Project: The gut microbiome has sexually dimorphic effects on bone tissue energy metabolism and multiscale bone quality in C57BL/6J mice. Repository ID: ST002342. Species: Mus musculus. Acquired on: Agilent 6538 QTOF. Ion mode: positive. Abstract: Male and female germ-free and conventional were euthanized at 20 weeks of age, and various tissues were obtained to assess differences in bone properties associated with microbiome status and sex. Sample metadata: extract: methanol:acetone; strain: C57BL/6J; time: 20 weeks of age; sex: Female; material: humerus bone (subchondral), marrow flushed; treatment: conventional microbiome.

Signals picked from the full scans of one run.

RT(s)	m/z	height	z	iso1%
667	204.884	2.5e3	-	-
667	1559.909	1.5e3	-	-
668	185.095	3.7e3	-	-
668	126.023	1.8e3	-	-
668	213.886	1.5e3	-	-
668	240.839	9.1e2	-	-
669	170.074	2.6e3	-	-
669	229.085	2.0e3	-	-
671	156.887	7.4e3	-	-
671	128.960	1.7e3	-	-
672	289.119	1.2e3	-	-
673	226.152	1.3e3	-	-
673	144.990	1.2e3	-	-
675	166.133	1.8e3	-	-
675	305.154	1.5e3	-	-
675	148.906	9.4e2	-	-
676	243.936	1.3e3	-	-
677	123.966	3.8e3	-	-
677	115.960	3.2e3	-	-
677	113.939	1.7e3	-	-
677	162.123	1.6e3	-	-
679	158.959	1.7e3	-	-
682	215.119	1.6e3	-	-
682	220.875	1.5e3	-	-
682	193.923	1.5e3	-	-
682	131.959	1.3e3	-	-
682	139.117	1.2e3	-	-
682	297.164	1.1e3	-	-
682	220.927	1.1e3	-	-
683	140.915	1.9e3	-	-
683	161.977	1.9e3	-	-
683	139.104	1.5e3	-	-
683	246.857	1.2e3	-	-
684	126.961	2.3e3	-	-
684	213.886	1.7e3	-	-
684	121.086	1.7e3	-	-
684	132.063	1.5e3	-	-
684	178.884	1.3e3	-	-
684	221.874	9.4e2	-	-
684	193.972	8.4e2	-	-
